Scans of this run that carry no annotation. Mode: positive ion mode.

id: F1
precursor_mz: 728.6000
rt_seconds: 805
mz_array: [89.063, 133.089, 85.104, 177.117, 71.089, 97.104, 117.095, 73.066, 87.047, 90.067, 83.089, 99.119, 221.144, 135.100, 69.076, 131.079, 155.186, 73.051, 134.091, 125.141, 111.118, 709.422, 169.199, 433.206, 89.119, 200.091, 113.137, 153.168]
intensity_array: [1000, 585, 159, 114, 93, 80, 70, 69, 64, 47, 40, 39, 28, 27, 27, 22, 22, 22, 20, 19, 19, 19, 18, 18, 17, 17, 17, 16]

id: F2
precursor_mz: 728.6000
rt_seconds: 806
mz_array: [89.063, 133.089, 85.105, 87.048, 177.117, 281.049, 81.071, 111.120, 97.106, 131.068, 117.095, 99.116, 73.068, 90.066, 83.090, 200.064, 172.840, 86.012, 127.064, 178.119, 161.166, 612.533, 195.122, 94.077, 692.521, 601.465, 684.601, 307.259]
intensity_array: [1000, 797, 157, 145, 137, 73, 72, 67, 67, 62, 55, 50, 44, 43, 39, 38, 35, 34, 29, 27, 26, 26, 26, 24, 24, 23, 23, 21]

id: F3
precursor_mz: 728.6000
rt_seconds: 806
mz_array: [89.063, 133.090, 85.105, 177.118, 83.087, 117.094, 71.087, 97.106, 87.049, 443.242, 147.071, 537.962, 73.067, 327.094, 111.118, 684.627, 385.669, 127.152, 190.136, 346.157, 88.047, 686.459, 134.096, 163.060, 526.295, 627.832, 73.097, 418.194]
intensity_array: [1000, 561, 226, 146, 114, 107, 84, 76, 72, 46, 46, 42, 35, 32, 30, 29, 29, 28, 27, 26, 26, 26, 25, 25, 25, 24, 24, 23]

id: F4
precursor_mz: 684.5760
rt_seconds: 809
mz_array: [89.063, 133.089, 85.104, 117.096, 177.115, 90.067, 97.105, 87.046, 71.088, 111.120, 83.092, 99.121, 442.117, 529.251, 109.103, 496.281, 73.069, 91.079, 131.074, 127.152, 133.172, 113.137, 57.073, 95.088, 341.026, 589.313, 134.069, 172.120]
intensity_array: [1000, 573, 198, 105, 99, 81, 56, 55, 54, 54, 29, 28, 24, 21, 20, 18, 17, 17, 17, 16, 16, 16, 14, 13, 12, 12, 11, 11]

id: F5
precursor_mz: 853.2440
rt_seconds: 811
mz_array: [853.238, 686.341, 687.345, 343.016, 281.065, 267.007, 283.054, 269.000]
intensity_array: [1000, 29, 10, 8, 6, 6, 5, 5]

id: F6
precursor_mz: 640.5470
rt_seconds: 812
mz_array: [89.063, 133.090, 85.103, 438.202, 177.117, 472.189, 90.067, 97.105, 71.090, 474.189, 99.120, 73.067, 139.156, 72.095, 208.015, 111.120, 87.046, 132.077, 178.118, 134.097, 86.108, 83.089, 333.124, 117.100, 409.187, 172.009, 116.055, 321.713]
intensity_array: [1000, 578, 126, 109, 106, 93, 72, 53, 52, 51, 34, 29, 27, 25, 25, 25, 24, 24, 24, 23, 23, 22, 22, 21, 20, 18, 17, 17]

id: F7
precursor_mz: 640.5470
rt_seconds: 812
mz_array: [89.063, 133.089, 85.104, 83.090, 97.105, 438.210, 177.117, 134.093, 71.089, 117.093, 87.051, 440.201, 90.068, 73.067, 57.073, 69.073, 118.093, 186.007, 99.119, 211.967, 337.196, 111.118, 55.059, 379.298, 87.042, 426.199, 435.830, 491.306]
intensity_array: [1000, 442, 151, 78, 76, 76, 71, 56, 55, 55, 48, 39, 36, 31, 29, 28, 23, 22, 20, 20, 18, 18, 16, 16, 16, 15, 15, 15]

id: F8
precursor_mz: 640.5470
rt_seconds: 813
mz_array: [89.063, 133.091, 85.105, 111.119, 71.089, 438.214, 83.088, 97.105, 131.072, 90.067, 117.093, 238.090, 134.093, 177.118, 121.016, 439.209, 99.120, 113.133, 579.450, 473.220, 296.203, 87.049, 440.202, 403.253, 103.076, 73.068, 127.152, 331.131]
intensity_array: [1000, 564, 112, 107, 74, 61, 60, 49, 46, 44, 41, 37, 37, 35, 34, 30, 29, 24, 23, 20, 20, 19, 19, 18, 16, 16, 16, 16]

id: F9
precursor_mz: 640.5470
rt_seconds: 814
mz_array: [89.063, 133.090, 85.103, 486.310, 71.088, 177.121, 438.206, 99.123, 111.120, 97.103, 274.173, 472.201, 83.090, 237.091, 428.224, 87.046, 474.195, 95.091, 473.180, 117.091, 510.210, 201.053, 121.019, 301.084, 141.174, 440.204, 57.077, 134.095]
intensity_array: [1000, 603, 175, 134, 118, 89, 86, 68, 65, 56, 55, 46, 41, 41, 38, 38, 34, 33, 31, 29, 25, 24, 23, 23, 22, 22, 22, 22]

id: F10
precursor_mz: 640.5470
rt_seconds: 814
mz_array: [89.063, 133.091, 85.104, 71.088, 438.207, 177.115, 472.197, 486.288, 183.033, 111.123, 420.045, 460.351, 474.216, 77.043, 239.036, 439.203, 121.016, 310.150, 97.099, 440.225, 428.214, 84.089, 57.072, 118.098, 213.028, 97.110, 83.091, 132.083]
intensity_array: [1000, 387, 161, 92, 81, 80, 78, 64, 61, 60, 55, 53, 46, 42, 42, 42, 40, 32, 31, 31, 28, 28, 27, 27, 27, 26, 25, 25]

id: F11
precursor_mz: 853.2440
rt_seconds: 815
mz_array: [853.239, 686.336, 281.055, 343.018, 269.004, 267.006, 283.060]
intensity_array: [1000, 38, 11, 6, 6, 5, 5]

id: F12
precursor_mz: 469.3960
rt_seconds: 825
mz_array: [469.394, 280.098, 261.893, 197.948, 228.914, 253.083, 279.905, 281.110, 263.891, 172.119, 225.046, 268.103, 230.912, 314.082, 223.034, 254.092, 262.891, 173.022, 215.957, 229.917, 171.025, 214.155, 79.060, 166.989, 279.104, 315.090, 116.064, 246.925]
intensity_array: [1000, 119, 76, 65, 57, 39, 30, 28, 25, 21, 17, 15, 14, 13, 12, 12, 10, 9, 9, 9, 8, 8, 8, 7, 7, 6, 6, 6]

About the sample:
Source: Bacillus velezensis
MS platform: Xevo G2 Q-Tof
Preparation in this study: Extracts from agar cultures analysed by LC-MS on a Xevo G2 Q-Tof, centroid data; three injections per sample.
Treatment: monoculture (no co-culture partner)
Medium: LB
Study: Cocultivos B. velezensis contra patogenos B. glumae, G. graminis y R. solani
